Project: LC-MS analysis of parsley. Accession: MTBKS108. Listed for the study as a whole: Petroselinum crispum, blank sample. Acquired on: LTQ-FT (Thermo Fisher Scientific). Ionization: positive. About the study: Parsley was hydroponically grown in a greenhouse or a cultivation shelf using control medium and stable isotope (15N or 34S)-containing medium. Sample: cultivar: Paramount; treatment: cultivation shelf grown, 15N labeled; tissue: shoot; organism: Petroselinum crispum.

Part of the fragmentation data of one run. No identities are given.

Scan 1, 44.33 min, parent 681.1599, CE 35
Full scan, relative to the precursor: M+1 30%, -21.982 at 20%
213.0692 [5]
231.1026 [10]
255.1183 [3]
272.9734 [3]
317.0707 [4]
335.0007 [5]
377.0909 [3]
395.1339 [100]
499.1683 [13]
517.0519 [20]

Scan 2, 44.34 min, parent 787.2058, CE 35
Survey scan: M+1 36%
287.1568 [51]
329.0455 [9]
339.1840 [23]
449.0937 [25]
467.3154 [10]
615.2588 [12]
625.0593 [13]
647.3007 [30]
711.3532 [21]
712.2713 [9]
737.3235 [16]
755.3403 [100]
756.4086 [30]
769.3077 [23]

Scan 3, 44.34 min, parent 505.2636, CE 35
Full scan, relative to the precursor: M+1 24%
257.1076 [17]
343.2607 [14]
357.2688 [15]
373.2635 [19]
439.0096 [28]
445.3496 [16]
461.1585 [20]
469.4703 [14]
473.5497 [23]
486.5490 [33]
487.2848 [100]
491.2937 [15]
495.7238 [11]
496.4851 [17]

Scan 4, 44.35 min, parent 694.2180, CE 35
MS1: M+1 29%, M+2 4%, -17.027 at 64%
205.1325 [15]
213.0960 [12]
231.1153 [21]
247.1394 [30]
272.9235 [15]
289.1709 [32]
339.1201 [19]
357.0930 [12]
393.0462 [20]
424.9808 [21]
443.0682 [52]
461.0793 [100]
479.0968 [40]
676.2222 [14]

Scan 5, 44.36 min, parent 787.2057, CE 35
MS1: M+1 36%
287.0345 [100]
317.2095 [18]
329.0709 [21]
339.1257 [55]
449.1926 [70]
479.1229 [14]
625.1418 [22]
647.2881 [21]
711.2633 [20]
737.4089 [22]
754.4561 [23]
755.3527 [73]
768.5817 [13]
769.3614 [28]

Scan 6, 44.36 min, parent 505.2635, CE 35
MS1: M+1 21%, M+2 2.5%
193.0120 [11]
333.0027 [13]
355.1156 [12]
357.2131 [21]
373.2186 [46]
381.4427 [12]
424.0229 [12]
431.2943 [12]
445.7223 [14]
451.2212 [16]
459.3986 [18]
461.3109 [35]
486.5456 [23]
487.2301 [100]

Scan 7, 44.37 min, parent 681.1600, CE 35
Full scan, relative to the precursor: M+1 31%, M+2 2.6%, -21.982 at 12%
213.1134 [5]
231.0456 [9]
273.0894 [4]
317.1005 [6]
335.1819 [5]
395.1367 [100]
499.2868 [10]
516.6854 [5]
517.2957 [18]

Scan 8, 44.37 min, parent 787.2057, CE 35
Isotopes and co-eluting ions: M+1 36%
287.1453 [36]
317.1016 [9]
339.1005 [24]
449.0838 [25]
467.3386 [15]
525.2403 [13]
625.3288 [9]
647.2706 [20]
711.3398 [20]
737.3158 [25]
738.4378 [8]
755.3226 [100]
756.3629 [34]
769.2912 [33]

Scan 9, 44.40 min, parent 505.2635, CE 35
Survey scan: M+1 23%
211.0890 [22]
257.1090 [39]
325.1384 [19]
329.0434 [35]
373.0994 [76]
375.2092 [27]
416.9511 [26]
438.3325 [24]
459.2681 [26]
460.5268 [19]
461.2793 [17]
469.2910 [24]
486.4787 [23]
487.2556 [100]

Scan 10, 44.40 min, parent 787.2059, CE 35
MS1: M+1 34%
287.1023 [34]
317.1524 [9]
339.2072 [15]
449.2001 [19]
467.4863 [9]
525.2408 [12]
647.2975 [13]
711.3643 [14]
737.3372 [33]
738.3053 [13]
755.3262 [100]
756.3663 [30]
769.2861 [40]
770.3723 [9]

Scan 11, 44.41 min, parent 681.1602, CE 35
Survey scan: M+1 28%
212.9825 [6]
231.0227 [9]
255.0664 [4]
273.1682 [3]
317.1204 [4]
335.0576 [5]
377.1689 [4]
395.1702 [100]
499.1554 [12]
517.1755 [21]

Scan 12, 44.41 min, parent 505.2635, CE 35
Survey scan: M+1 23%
201.0111 [10]
290.8545 [17]
329.9614 [11]
347.3752 [12]
376.9915 [98]
386.1435 [11]
445.3438 [11]
462.4510 [18]
470.3645 [14]
487.3822 [47]
488.3302 [100]
489.2966 [22]
493.7658 [30]
496.9710 [11]

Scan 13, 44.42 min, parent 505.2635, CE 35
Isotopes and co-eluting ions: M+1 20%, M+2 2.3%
211.2154 [34]
256.9915 [24]
329.2308 [20]
343.1723 [14]
357.1648 [14]
365.3852 [18]
371.0410 [15]
373.1809 [65]
383.2892 [11]
438.7898 [54]
459.3167 [16]
469.3949 [13]
474.8929 [11]
487.2425 [100]

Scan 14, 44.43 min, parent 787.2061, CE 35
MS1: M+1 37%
287.1547 [45]
317.2002 [19]
339.1833 [19]
449.1761 [41]
467.3631 [12]
511.1135 [10]
525.2274 [16]
625.2573 [11]
647.2296 [11]
711.2566 [17]
737.4501 [44]
754.4987 [18]
755.3643 [100]
769.4023 [51]

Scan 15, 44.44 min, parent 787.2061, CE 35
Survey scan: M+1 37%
287.1885 [35]
339.1702 [14]
449.1587 [22]
467.2204 [14]
525.1956 [12]
623.3528 [11]
647.2745 [12]
711.3538 [20]
737.3234 [45]
738.3686 [18]
755.3222 [100]
756.3642 [27]
769.2840 [48]
770.4070 [17]

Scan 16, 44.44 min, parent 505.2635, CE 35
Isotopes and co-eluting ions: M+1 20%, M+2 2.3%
162.9962 [14]
240.7273 [12]
312.8288 [11]
335.1414 [10]
339.1689 [15]
374.0939 [28]
377.1701 [100]
462.1774 [24]
473.7520 [12]
486.7492 [12]
487.8958 [34]
488.6611 [35]
490.1793 [34]
493.8165 [12]

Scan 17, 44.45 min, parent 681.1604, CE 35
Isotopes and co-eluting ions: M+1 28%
213.0383 [7]
231.0308 [11]
255.1228 [3]
273.1111 [4]
317.1945 [4]
335.1552 [6]
377.0196 [3]
395.1311 [100]
499.2070 [12]
517.1363 [21]

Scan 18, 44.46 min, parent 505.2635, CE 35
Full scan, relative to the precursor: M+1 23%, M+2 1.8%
211.1222 [14]
247.1907 [12]
257.2618 [16]
291.0011 [12]
341.2430 [13]
347.1739 [14]
373.0937 [100]
416.8693 [14]
428.4988 [13]
439.0040 [33]
441.4449 [14]
445.3909 [27]
487.3647 [61]
496.0976 [16]

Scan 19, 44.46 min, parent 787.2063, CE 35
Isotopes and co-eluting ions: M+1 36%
287.1777 [32]
317.2003 [12]
339.1774 [27]
449.1935 [23]
467.4604 [12]
479.2324 [10]
525.3322 [14]
623.3867 [14]
711.5206 [16]
737.4010 [44]
754.3721 [18]
755.4533 [100]
768.5186 [15]
769.4413 [43]

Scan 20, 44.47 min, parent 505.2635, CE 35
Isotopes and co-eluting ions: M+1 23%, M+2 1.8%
258.0473 [23]
313.2145 [16]
321.2587 [22]
338.7981 [43]
357.3456 [16]
374.2772 [31]
377.0797 [100]
445.2421 [25]
460.2885 [16]
475.5137 [18]
487.2992 [45]
488.4745 [74]
490.2064 [25]
492.3594 [18]

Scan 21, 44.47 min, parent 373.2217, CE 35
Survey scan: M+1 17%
118.9919 [12]
135.0245 [18]
175.1553 [20]
193.2357 [22]
211.0496 [100]
301.1834 [4]
313.0768 [6]
327.1562 [10]
337.0811 [6]
345.1551 [4]
352.8755 [6]
354.4363 [12]
355.2732 [24]
364.0340 [5]

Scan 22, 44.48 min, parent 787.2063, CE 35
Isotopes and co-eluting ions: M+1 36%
287.0576 [17]
449.1782 [10]
467.3101 [11]
525.2660 [14]
595.4654 [9]
623.2919 [13]
647.3015 [9]
711.3290 [19]
737.3351 [47]
738.4037 [17]
755.3403 [100]
756.3475 [33]
769.3387 [59]
770.4155 [14]

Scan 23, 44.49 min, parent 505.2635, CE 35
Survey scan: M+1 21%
192.8856 [13]
211.1626 [26]
257.2877 [13]
343.3449 [20]
373.1431 [76]
416.2982 [16]
438.3881 [27]
443.3967 [14]
451.7390 [10]
459.2253 [20]
460.4088 [17]
469.1422 [17]
486.4804 [58]
487.3543 [100]

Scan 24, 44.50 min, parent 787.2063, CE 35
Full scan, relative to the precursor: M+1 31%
287.0933 [23]
317.1755 [16]
339.1413 [11]
449.1664 [17]
467.3633 [16]
479.2067 [10]
493.3423 [15]
525.3031 [11]
711.4477 [22]
736.5573 [15]
737.3613 [47]
754.3030 [20]
755.4140 [100]
769.4373 [49]

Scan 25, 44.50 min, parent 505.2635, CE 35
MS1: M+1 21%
247.9632 [25]
258.1509 [46]
321.2600 [50]
325.2642 [24]
338.9078 [89]
362.7936 [31]
377.2503 [65]
440.4490 [38]
446.4743 [29]
460.2744 [21]
484.4617 [27]
488.2249 [100]
489.5641 [25]
496.9870 [46]

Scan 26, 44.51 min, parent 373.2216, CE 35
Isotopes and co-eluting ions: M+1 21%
119.1087 [6]
131.1201 [6]
135.0341 [33]
175.1981 [11]
193.1735 [37]
211.1740 [100]
248.9819 [7]
282.2467 [6]
301.2005 [7]
311.2910 [8]
327.3258 [11]
329.1108 [17]
345.2288 [11]
355.2749 [21]

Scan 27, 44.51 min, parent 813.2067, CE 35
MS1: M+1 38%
271.0759 [65]
433.1819 [7]
519.1658 [100]
565.1816 [4]
651.2191 [87]
795.4064 [3]

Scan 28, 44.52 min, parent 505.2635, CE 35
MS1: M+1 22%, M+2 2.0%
146.8432 [10]
211.1014 [34]
257.1437 [10]
304.3715 [10]
343.1678 [13]
347.2062 [22]
373.0568 [84]
414.9904 [10]
429.3453 [10]
445.2856 [11]
460.1808 [12]
469.3723 [11]
486.3737 [54]
487.3493 [100]

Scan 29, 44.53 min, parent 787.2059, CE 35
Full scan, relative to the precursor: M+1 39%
287.1390 [7]
467.2790 [16]
493.3386 [11]
525.3634 [11]
595.5251 [8]
623.3451 [13]
647.2698 [7]
711.3495 [18]
736.3132 [11]
737.3275 [52]
754.3498 [20]
755.3182 [100]
768.3389 [12]
769.3126 [48]

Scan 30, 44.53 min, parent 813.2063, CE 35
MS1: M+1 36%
271.0839 [58]
403.2260 [3]
433.1447 [7]
519.1588 [100]
565.2519 [4]
651.1660 [77]

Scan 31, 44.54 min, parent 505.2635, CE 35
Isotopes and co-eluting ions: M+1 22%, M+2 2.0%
162.9960 [17]
302.9738 [16]
308.7453 [13]
320.8686 [100]
338.9440 [52]
363.1512 [13]
377.1033 [28]
394.3694 [14]
411.8650 [13]
424.7440 [21]
440.2624 [18]
463.8184 [13]
470.3927 [14]
488.1325 [83]

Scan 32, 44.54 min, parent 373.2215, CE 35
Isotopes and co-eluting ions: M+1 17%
119.0669 [12]
135.1195 [23]
175.0686 [14]
193.1177 [17]
211.1237 [100]
309.2094 [9]
311.3408 [12]
313.2129 [15]
315.2318 [7]
327.2383 [6]
337.3521 [7]
341.1399 [10]
355.2466 [60]
364.6592 [10]

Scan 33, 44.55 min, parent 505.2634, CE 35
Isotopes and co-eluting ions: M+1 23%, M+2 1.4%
211.0551 [11]
257.0436 [9]
307.2418 [9]
343.1983 [32]
373.0707 [41]
439.0447 [16]
445.2362 [22]
449.3340 [8]
457.2731 [11]
459.3687 [11]
469.2932 [23]
477.2154 [9]
486.5531 [48]
487.3607 [100]

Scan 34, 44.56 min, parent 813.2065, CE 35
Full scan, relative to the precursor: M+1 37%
271.1694 [61]
403.1977 [3]
433.2414 [7]
475.2646 [3]
519.1923 [100]
651.2598 [83]

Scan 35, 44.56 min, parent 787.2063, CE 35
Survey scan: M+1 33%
317.1600 [10]
467.3845 [14]
493.2532 [13]
510.9650 [11]
525.2604 [13]
595.4705 [12]
623.3317 [11]
711.4117 [23]
736.3529 [11]
737.3021 [57]
754.4799 [26]
755.3379 [100]
768.2334 [14]
769.4235 [48]

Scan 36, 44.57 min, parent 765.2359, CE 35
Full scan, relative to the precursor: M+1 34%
421.2492 [4]
681.1844 [61]
721.2770 [100]
747.2117 [5]

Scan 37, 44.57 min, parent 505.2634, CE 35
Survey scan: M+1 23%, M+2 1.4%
158.9155 [12]
162.9791 [20]
319.9431 [28]
321.0076 [100]
338.4148 [12]
339.0461 [66]
348.1667 [12]
381.2040 [12]
440.1873 [21]
461.4207 [13]
462.2053 [12]
487.7492 [13]
488.4327 [58]
497.2917 [18]

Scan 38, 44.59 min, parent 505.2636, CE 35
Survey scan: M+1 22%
229.0601 [7]
257.0375 [7]
275.1399 [8]
324.9787 [11]
343.2322 [22]
347.2408 [13]
373.1396 [12]
445.3595 [10]
461.2512 [9]
469.2944 [13]
477.2197 [9]
487.1352 [100]
488.4253 [7]
496.0477 [10]

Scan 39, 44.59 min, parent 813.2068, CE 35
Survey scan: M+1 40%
271.0885 [60]
403.2557 [4]
433.1243 [7]
519.1258 [100]
565.2139 [4]
651.2079 [76]

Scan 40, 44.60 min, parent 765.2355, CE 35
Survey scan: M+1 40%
421.2599 [4]
681.2037 [67]
720.7712 [15]
721.4485 [100]
747.2112 [6]

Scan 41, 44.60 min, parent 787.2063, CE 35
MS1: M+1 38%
287.1870 [11]
467.3177 [19]
493.2521 [12]
511.2941 [8]
525.3496 [13]
595.4123 [16]
623.1396 [12]
711.3809 [15]
736.4022 [12]
737.2912 [51]
754.4229 [29]
755.3444 [100]
768.2977 [17]
769.3757 [54]

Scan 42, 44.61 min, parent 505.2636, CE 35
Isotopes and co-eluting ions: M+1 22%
162.9696 [22]
240.9964 [9]
248.2901 [7]
291.2415 [8]
313.0505 [18]
320.3748 [20]
321.0347 [100]
330.2768 [8]
338.3004 [11]
338.9130 [64]
345.0554 [8]
425.2848 [8]
446.2567 [7]
488.1647 [38]

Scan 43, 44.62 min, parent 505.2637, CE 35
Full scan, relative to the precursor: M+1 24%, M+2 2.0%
171.1008 [14]
259.1703 [10]
293.2933 [6]
317.1686 [12]
339.2530 [10]
343.3183 [14]
347.2639 [15]
373.2417 [21]
461.2008 [6]
469.3582 [14]
477.2934 [7]
486.1030 [21]
487.2010 [100]
496.1875 [8]

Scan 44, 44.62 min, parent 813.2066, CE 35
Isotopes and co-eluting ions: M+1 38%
271.1441 [51]
433.2080 [4]
519.2355 [100]
565.1728 [4]
651.2004 [70]

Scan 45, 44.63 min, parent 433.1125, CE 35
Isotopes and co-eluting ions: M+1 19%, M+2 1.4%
271.1091 [100]

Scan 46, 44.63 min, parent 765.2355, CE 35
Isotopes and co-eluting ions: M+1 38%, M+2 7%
421.2291 [4]
549.2463 [3]
681.1909 [56]
721.3075 [100]
747.4047 [7]

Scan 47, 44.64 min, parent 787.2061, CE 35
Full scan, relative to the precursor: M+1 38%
287.0798 [17]
317.0940 [17]
467.3574 [13]
479.1395 [13]
493.0991 [12]
525.3574 [17]
595.4770 [13]
711.4133 [30]
736.5783 [13]
737.3594 [48]
754.2388 [24]
755.4362 [100]
768.3282 [16]
769.3339 [63]

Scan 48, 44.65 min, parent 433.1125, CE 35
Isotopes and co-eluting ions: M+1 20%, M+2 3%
271.0750 [100]

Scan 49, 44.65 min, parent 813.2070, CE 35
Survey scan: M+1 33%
271.1542 [54]
433.2195 [6]
519.2460 [100]
565.2658 [5]
651.2852 [67]
795.3635 [4]

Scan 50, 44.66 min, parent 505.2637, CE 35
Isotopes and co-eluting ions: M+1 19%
229.0893 [10]
246.8203 [13]
343.1328 [33]
347.2426 [10]
373.2020 [16]
429.2871 [10]
439.8676 [10]
459.4504 [11]
469.1337 [22]
473.2880 [18]
486.6720 [24]
487.4158 [100]
491.0422 [21]
495.9044 [20]

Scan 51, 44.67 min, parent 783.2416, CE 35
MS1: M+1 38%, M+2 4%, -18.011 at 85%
263.1938 [14]
271.1365 [30]
445.4761 [12]
503.0778 [17]
535.2887 [40]
621.6423 [15]
641.0911 [17]
651.1723 [16]
653.3943 [14]
701.7965 [16]
750.3395 [24]
751.4109 [100]
764.5592 [31]
765.4166 [62]

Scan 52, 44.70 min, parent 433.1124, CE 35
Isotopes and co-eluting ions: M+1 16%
271.0935 [100]

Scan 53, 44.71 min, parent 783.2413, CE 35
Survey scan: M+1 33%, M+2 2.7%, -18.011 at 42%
255.1554 [11]
263.1569 [10]
403.1197 [16]
503.1298 [10]
535.2077 [33]
587.4690 [8]
621.2271 [11]
651.2586 [20]
739.4379 [10]
747.3978 [16]
750.3110 [17]
751.3810 [100]
764.5555 [21]
765.3953 [41]

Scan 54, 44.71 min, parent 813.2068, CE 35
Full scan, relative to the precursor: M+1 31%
271.1613 [43]
433.2294 [8]
519.2322 [100]
565.2090 [5]
651.2177 [66]
795.4283 [5]

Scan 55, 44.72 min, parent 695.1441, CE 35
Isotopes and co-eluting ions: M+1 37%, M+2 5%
271.0634 [100]
433.2053 [3]
519.1967 [26]
609.2667 [22]
651.2755 [4]
677.3356 [4]

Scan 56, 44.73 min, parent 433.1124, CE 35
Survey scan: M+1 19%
271.0767 [100]

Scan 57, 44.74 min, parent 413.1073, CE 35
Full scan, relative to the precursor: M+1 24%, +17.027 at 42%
165.0435 [3]
230.9089 [16]
233.1341 [4]
249.0219 [16]
251.1379 [5]
289.1191 [3]
301.3329 [4]
327.1933 [6]
346.3881 [6]
348.9071 [4]
367.0459 [10]
369.1648 [5]
377.2169 [14]
394.9854 [100]

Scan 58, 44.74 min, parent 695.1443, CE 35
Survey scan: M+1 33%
271.0913 [100]
433.1577 [3]
519.2384 [23]
609.1845 [22]
651.2752 [3]
677.0627 [6]

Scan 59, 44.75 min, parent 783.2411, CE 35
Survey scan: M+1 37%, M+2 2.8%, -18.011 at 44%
227.1518 [13]
255.0280 [20]
263.2370 [29]
271.1852 [12]
535.2039 [86]
621.2383 [17]
629.4957 [15]
651.2827 [31]
733.4226 [13]
750.4689 [58]
751.4668 [100]
764.7574 [24]
765.4450 [65]
767.6170 [15]

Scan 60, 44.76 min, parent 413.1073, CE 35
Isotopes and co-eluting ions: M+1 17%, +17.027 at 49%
126.8864 [6]
188.9722 [6]
230.8939 [20]
248.9618 [22]
251.2480 [7]
271.1561 [3]
289.0746 [3]
366.9285 [16]
368.0240 [3]
369.2031 [8]
376.9465 [15]
385.2221 [5]
394.2688 [14]
395.0366 [100]

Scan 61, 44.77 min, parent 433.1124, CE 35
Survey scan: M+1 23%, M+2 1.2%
271.0742 [100]

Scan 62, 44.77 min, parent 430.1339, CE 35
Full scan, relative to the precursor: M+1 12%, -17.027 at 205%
126.9397 [8]
145.0237 [5]
189.0060 [8]
213.0520 [4]
230.9980 [65]
249.0052 [81]
273.0551 [4]
359.1170 [6]
376.2041 [11]
376.9341 [52]
394.3284 [7]
395.0805 [81]
411.8125 [28]
412.6807 [100]

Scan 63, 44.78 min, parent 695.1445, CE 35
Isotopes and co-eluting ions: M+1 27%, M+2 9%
271.1196 [100]
433.2126 [4]
519.2539 [21]
609.2379 [25]
651.2634 [4]
677.3220 [3]

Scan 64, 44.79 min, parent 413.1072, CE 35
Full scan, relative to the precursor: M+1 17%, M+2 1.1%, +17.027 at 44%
126.9604 [5]
189.0503 [4]
230.9716 [22]
249.0133 [22]
251.1760 [6]
289.0943 [3]
306.8245 [3]
367.1084 [6]
369.1943 [6]
376.6561 [8]
377.2758 [10]
395.2044 [100]
397.3480 [3]
404.0305 [3]

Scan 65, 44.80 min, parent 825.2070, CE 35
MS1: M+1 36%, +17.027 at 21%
543.5317 [30]
571.2891 [41]
573.0080 [31]
649.3580 [100]
657.1862 [30]
695.3187 [37]
708.4380 [64]
734.5992 [36]
780.2910 [71]
781.3527 [98]
786.2956 [48]
789.3225 [89]
806.4385 [39]
807.4355 [87]

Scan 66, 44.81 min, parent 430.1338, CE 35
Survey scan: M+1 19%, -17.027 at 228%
126.9629 [7]
189.0509 [7]
230.8589 [54]
248.2891 [13]
248.9817 [66]
272.9779 [4]
359.0422 [5]
376.0060 [7]
376.9442 [52]
394.3464 [12]
395.0614 [71]
410.8365 [4]
411.6883 [14]
412.7343 [100]

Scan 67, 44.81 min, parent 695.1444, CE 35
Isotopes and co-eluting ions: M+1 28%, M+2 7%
271.1347 [100]
519.2003 [21]
609.1661 [21]
651.1983 [4]
677.2776 [5]

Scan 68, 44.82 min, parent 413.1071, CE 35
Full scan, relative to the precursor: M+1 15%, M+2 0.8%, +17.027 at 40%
126.9686 [3]
231.0305 [19]
248.9409 [23]
367.1427 [7]
377.1363 [7]
394.3692 [23]
395.2043 [100]

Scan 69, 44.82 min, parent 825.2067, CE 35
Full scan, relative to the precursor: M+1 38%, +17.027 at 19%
438.4407 [41]
577.1447 [32]
631.2379 [31]
649.1439 [42]
663.2964 [68]
691.3725 [35]
693.2863 [34]
699.3345 [59]
753.1093 [41]
763.2692 [46]
780.4335 [58]
793.4265 [97]
795.3960 [31]
807.5131 [100]

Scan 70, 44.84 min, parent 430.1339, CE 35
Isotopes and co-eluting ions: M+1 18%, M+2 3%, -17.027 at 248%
126.8877 [6]
144.9585 [4]
189.1025 [8]
231.0810 [46]
248.9199 [88]
273.1832 [4]
359.1413 [5]
376.1653 [8]
376.8880 [55]
394.2326 [15]
395.0307 [66]
411.3613 [7]
412.0325 [11]
412.7940 [100]

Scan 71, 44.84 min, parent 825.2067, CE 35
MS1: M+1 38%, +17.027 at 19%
519.2012 [36]
564.6774 [25]
605.4393 [23]
632.3331 [23]
650.3090 [29]
689.5477 [25]
690.6233 [29]
766.3138 [24]
781.4188 [32]
782.5164 [58]
786.1727 [24]
794.3985 [33]
807.4871 [100]
808.2828 [59]

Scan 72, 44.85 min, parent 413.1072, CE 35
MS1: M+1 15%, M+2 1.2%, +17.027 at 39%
126.9609 [4]
231.0248 [22]
249.0566 [16]
251.2613 [4]
367.1674 [3]
369.0730 [5]
377.0238 [11]
394.3216 [17]
395.0910 [100]

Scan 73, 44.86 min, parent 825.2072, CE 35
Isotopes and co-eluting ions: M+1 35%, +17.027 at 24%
459.4320 [30]
510.4677 [31]
571.1577 [28]
589.3578 [26]
630.8749 [32]
635.0132 [24]
649.4171 [100]
671.3300 [39]
689.6535 [39]
705.4351 [37]
743.2301 [28]
781.4091 [37]
788.1286 [35]
807.6453 [38]

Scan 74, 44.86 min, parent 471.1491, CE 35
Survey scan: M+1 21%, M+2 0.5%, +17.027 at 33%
163.0218 [32]
205.1472 [40]
223.1336 [100]
288.9146 [41]
306.9171 [60]
308.9683 [33]
347.2802 [14]
379.1133 [12]
385.3078 [19]
389.2388 [19]
427.1945 [47]
435.2482 [27]
452.4677 [19]
453.1336 [89]

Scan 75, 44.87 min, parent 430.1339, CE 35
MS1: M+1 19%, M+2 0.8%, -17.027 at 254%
126.9957 [9]
144.9920 [6]
189.1058 [10]
230.9952 [74]
248.1622 [16]
249.0091 [88]
273.0822 [5]
358.9575 [7]
376.1956 [8]
376.8586 [68]
394.4113 [13]
395.0968 [100]
412.3071 [38]
412.9186 [91]

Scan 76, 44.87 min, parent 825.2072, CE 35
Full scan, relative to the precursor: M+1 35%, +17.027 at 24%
459.3727 [27]
519.1456 [26]
571.2591 [36]
619.4608 [30]
645.2674 [30]
667.3764 [24]
687.0522 [31]
739.7569 [39]
745.4504 [22]
771.4630 [26]
781.6260 [23]
782.4984 [36]
807.4908 [100]
808.2413 [27]

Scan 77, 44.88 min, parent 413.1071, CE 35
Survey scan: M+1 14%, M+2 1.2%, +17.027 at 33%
127.1354 [5]
177.1080 [5]
230.8903 [17]
249.0066 [18]
255.3030 [7]
271.0446 [5]
309.2768 [5]
346.2196 [5]
367.2368 [9]
376.9434 [12]
385.1128 [8]
394.4008 [17]
395.1203 [100]
403.9674 [5]

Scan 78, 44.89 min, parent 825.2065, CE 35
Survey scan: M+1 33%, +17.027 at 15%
266.1993 [29]
296.9580 [29]
615.7701 [32]
626.2540 [27]
649.3553 [89]
663.2780 [25]
671.5422 [51]
673.6790 [42]
681.1677 [22]
765.3620 [40]
781.3002 [100]
793.2986 [26]
806.2455 [27]
807.4967 [42]

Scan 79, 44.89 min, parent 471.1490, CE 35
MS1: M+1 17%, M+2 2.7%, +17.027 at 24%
163.0950 [24]
205.2257 [32]
223.1406 [100]
288.9938 [34]
307.0566 [53]
308.8943 [26]
347.2737 [26]
380.1894 [12]
385.2545 [13]
389.2108 [37]
427.1322 [42]
435.0360 [40]
452.3948 [34]
453.1352 [69]

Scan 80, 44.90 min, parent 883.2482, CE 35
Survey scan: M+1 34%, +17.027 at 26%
297.1443 [13]
306.9781 [30]
427.3414 [8]
479.2235 [55]
617.4484 [45]
633.1667 [36]
641.4169 [15]
652.2039 [69]
707.7011 [34]
719.1485 [29]
821.6376 [25]
826.0803 [34]
834.3945 [100]
836.4413 [35]

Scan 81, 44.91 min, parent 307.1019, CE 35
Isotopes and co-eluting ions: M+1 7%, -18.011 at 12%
109.0468 [7]
126.9300 [51]
144.8903 [13]
162.9980 [13]
187.0582 [25]
205.1151 [81]
253.0223 [3]
270.9966 [28]
289.0729 [100]

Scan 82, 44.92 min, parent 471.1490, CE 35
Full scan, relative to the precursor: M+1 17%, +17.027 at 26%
163.0091 [19]
205.1567 [39]
223.1993 [100]
289.0645 [24]
307.1796 [12]
308.8532 [27]
347.0999 [56]
380.2008 [17]
385.1590 [11]
389.1117 [40]
427.1960 [37]
434.4401 [18]
435.2052 [18]
453.3442 [56]

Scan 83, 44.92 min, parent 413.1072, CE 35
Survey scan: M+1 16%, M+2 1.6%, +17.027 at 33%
149.1215 [4]
197.1688 [4]
231.1433 [7]
248.7259 [6]
251.2374 [5]
353.4184 [5]
362.9394 [6]
367.3619 [7]
369.1792 [4]
377.2921 [11]
395.0648 [100]
404.2983 [6]

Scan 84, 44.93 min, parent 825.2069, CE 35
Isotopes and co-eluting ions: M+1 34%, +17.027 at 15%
475.2649 [16]
494.8878 [53]
559.4492 [21]
575.3032 [38]
577.1668 [19]
599.5274 [16]
643.4849 [17]
648.3923 [35]
649.4858 [26]
685.2922 [20]
699.0745 [16]
781.6392 [23]
793.2892 [100]
807.3954 [24]

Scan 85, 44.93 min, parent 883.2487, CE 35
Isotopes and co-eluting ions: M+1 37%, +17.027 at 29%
286.0837 [35]
387.1402 [17]
393.1739 [33]
471.2591 [28]
635.7267 [16]
707.6725 [27]
719.3467 [100]
721.4477 [18]
729.7982 [55]
761.1777 [47]
795.6830 [29]
807.3441 [89]
839.6993 [50]
865.8688 [32]

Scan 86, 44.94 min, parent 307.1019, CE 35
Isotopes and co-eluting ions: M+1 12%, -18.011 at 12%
108.9964 [7]
126.9906 [48]
144.9816 [14]
162.9477 [13]
187.0605 [27]
205.0580 [86]
270.9621 [30]
289.0094 [100]

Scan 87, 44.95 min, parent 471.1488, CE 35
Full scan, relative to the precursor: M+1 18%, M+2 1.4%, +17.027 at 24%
163.0829 [7]
205.1067 [30]
223.1819 [100]
307.1520 [12]
308.9608 [22]
327.0968 [8]
347.2632 [97]
380.2367 [9]
385.0322 [13]
389.1143 [23]
427.2579 [44]
434.9488 [18]
452.3271 [14]
453.1628 [61]

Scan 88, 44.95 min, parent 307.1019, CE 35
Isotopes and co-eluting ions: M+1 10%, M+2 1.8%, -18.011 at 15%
109.0422 [5]
127.0027 [49]
144.8682 [15]
163.0323 [14]
187.0634 [26]
205.0768 [85]
271.0128 [31]
289.0196 [100]

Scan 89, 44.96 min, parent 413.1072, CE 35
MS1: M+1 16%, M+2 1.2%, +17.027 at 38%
187.0061 [8]
230.9294 [19]
249.0443 [15]
251.1407 [10]
273.1970 [7]
281.1100 [8]
289.2182 [11]
335.2753 [9]
367.2358 [13]
369.4326 [11]
376.4198 [13]
377.3669 [17]
394.1036 [27]
395.2021 [100]

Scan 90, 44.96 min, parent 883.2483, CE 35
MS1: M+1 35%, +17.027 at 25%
489.1458 [100]
603.6176 [33]
621.4775 [72]
689.0347 [34]
701.3309 [75]
721.5501 [17]
725.4566 [18]
753.3981 [40]
839.4094 [46]
855.7891 [20]

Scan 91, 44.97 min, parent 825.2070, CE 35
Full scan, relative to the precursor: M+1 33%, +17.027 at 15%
289.3428 [43]
527.6380 [75]
549.1043 [100]
570.8172 [40]
611.9749 [61]
649.4426 [84]
667.2386 [24]
677.4910 [55]
685.3776 [45]
689.5498 [65]
709.5901 [40]
711.3098 [85]
771.9227 [88]
793.4323 [54]
